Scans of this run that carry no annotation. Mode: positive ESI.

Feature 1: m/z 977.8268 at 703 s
mass/charge  int [%]
563.5009  24
564.5034  26
577.5159  40
578.5216  50
591.5328  10
592.5349  14
676.6323  10
677.6408  48
678.6450  100
689.6429  8
690.6432  18
691.6541  6
692.6612  17
703.6591  27
704.6602  76
705.6663  5
706.6756  12
717.6721  6
718.6779  16
732.7006  4
977.8122  12

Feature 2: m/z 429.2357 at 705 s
mass/charge  int [%]
59.0600  3
100.0414  3
102.1254  4
102.1298  2
109.0997  3
161.1308  2
163.1130  2
165.0901  1
215.1439  4
295.2052  1
347.2010  5
360.9645  6
371.1639  3
383.3351  16
429.2415  100

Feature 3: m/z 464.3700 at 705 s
mass/charge  int [%]
74.0971  56
88.1143  3
149.0229  4
341.0141  12
343.0176  14
464.3759  100

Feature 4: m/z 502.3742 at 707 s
mass/charge  int [%]
88.1109  24
121.0628  4
133.0889  6
165.0934  6
177.1181  4
209.1210  13
223.1245  4
291.2229  7
359.2054  23
467.2993  7
467.4137  5
485.3498  71
502.3709  100

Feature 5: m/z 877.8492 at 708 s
mass/charge  int [%]
577.5171  55
578.5208  100
603.5319  21
604.5362  46
860.7736  4

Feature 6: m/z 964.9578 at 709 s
mass/charge  int [%]
551.5023  49
579.5338  33
663.6282  40
691.6583  100
719.6904  4

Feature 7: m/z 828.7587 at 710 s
mass/charge  int [%]
369.3499  100
811.7660  6
828.7542  91

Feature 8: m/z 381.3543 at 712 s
mass/charge  int [%]
60.0815  5
102.1280  100
103.1309  42
299.2726  5
381.3507  28

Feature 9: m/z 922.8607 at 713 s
mass/charge  int [%]
621.5562  5
623.5762  100
649.5906  52
922.8580  83

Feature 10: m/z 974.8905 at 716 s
mass/charge  int [%]
369.3513  4
623.5747  14
647.5775  5
649.5940  19
651.6068  6
675.6071  49
701.6224  10
974.8931  100

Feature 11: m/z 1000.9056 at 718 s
mass/charge  int [%]
623.5717  5
649.5894  16
673.5848  4
677.6168  5
701.6213  66
1000.9053  100

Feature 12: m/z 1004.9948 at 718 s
mass/charge  int [%]
577.5180  19
591.5335  60
605.5486  42
619.5667  10
677.6381  16
689.6440  6
691.6583  11
703.6595  45
705.6741  100
717.6736  53
731.6904  31

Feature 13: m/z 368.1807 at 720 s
mass/charge  int [%]
88.1123  100
89.1164  44
90.1174  7
323.3023  4

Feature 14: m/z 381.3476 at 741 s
mass/charge  int [%]
102.1281  100
103.1312  43
381.3508  18

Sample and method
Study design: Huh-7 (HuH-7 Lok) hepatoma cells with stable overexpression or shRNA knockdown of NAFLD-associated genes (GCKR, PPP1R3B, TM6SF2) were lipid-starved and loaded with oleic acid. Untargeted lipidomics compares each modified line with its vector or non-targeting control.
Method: positive mode QTOF lipidomics
Run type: pooled QC
Data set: Metabolomics Workbench ST000678 - GNPS - Functional genomics study on Non Alcoholic fatty liver disease (NAFLD)
Repository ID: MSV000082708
